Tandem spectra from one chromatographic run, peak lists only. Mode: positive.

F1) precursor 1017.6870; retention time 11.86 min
MZ,Abundance
104.107,15
184.074,100
185.077,6
496.340,19
522.356,7
1017.686,33

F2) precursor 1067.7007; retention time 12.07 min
MZ,Abundance
104.107,100
184.074,75
485.265,26
522.356,48
544.338,32
546.356,36
1065.685,34
1067.702,69

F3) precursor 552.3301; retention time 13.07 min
MZ,Abundance
104.107,18
184.073,100
550.386,14

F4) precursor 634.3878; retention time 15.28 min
MZ,Abundance
70.065,5
160.043,14
217.064,57
282.280,100
335.106,34
634.386,33

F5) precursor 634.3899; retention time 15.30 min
MZ,Abundance
160.043,19
202.031,5
217.064,55
282.279,100
335.107,48
634.387,38

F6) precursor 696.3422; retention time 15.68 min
MZ,Abundance
147.117,7
239.047,4
337.023,19
393.086,28
525.179,21
581.242,43
637.304,100
659.286,16

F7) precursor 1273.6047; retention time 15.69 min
MZ,Abundance
525.180,3
581.242,43
637.305,100
1273.601,62

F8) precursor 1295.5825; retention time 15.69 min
MZ,Abundance
637.303,9
659.286,100
660.290,36
977.433,17
1293.597,7
1295.584,58

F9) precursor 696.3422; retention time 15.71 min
MZ,Abundance
147.117,6
239.048,4
337.024,25
393.087,35
525.181,22
581.243,42
637.304,100
659.285,10

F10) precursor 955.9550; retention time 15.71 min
MZ,Abundance
525.181,2
581.242,28
637.305,100

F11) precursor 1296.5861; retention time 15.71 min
MZ,Abundance
637.307,6
659.286,100
660.290,37
977.938,17
1293.588,5
1296.586,53

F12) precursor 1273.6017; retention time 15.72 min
MZ,Abundance
581.243,15
637.305,100
638.309,35
1273.602,33

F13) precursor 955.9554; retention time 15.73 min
MZ,Abundance
525.179,3
581.243,28
637.305,100

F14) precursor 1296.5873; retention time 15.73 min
MZ,Abundance
637.305,5
659.287,100
660.291,36
975.455,3
977.938,16
1293.600,4
1296.588,48

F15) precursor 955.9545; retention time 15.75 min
MZ,Abundance
525.180,3
581.243,34
637.305,100

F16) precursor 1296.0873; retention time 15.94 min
MZ,Abundance
659.286,100
660.290,34
977.934,22

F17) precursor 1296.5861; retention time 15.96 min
MZ,Abundance
659.286,100
660.291,33
977.937,22
1296.587,59

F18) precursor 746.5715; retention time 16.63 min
MZ,Abundance
86.096,4
184.073,100
387.334,12
746.569,15

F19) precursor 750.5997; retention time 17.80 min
MZ,Abundance
184.073,11
301.141,11
360.322,3
413.265,100

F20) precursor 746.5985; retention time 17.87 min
MZ,Abundance
86.096,4
184.074,100
413.266,17

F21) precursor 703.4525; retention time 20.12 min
MZ,Abundance
184.073,100
703.453,61

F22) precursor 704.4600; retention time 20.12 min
MZ,Abundance
184.073,100
704.456,31

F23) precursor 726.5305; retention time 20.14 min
MZ,Abundance
86.096,5
119.085,100
146.982,11
681.471,7
726.529,31

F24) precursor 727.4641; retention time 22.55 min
MZ,Abundance
184.073,23
685.435,100
725.555,11

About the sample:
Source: Mus musculus
Instrument: impact II
Preparation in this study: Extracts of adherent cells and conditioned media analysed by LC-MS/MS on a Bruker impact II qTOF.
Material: conditioned medium
Treatment: unexposed control
Strain: LA-4
Time: 3 h post exposure
Data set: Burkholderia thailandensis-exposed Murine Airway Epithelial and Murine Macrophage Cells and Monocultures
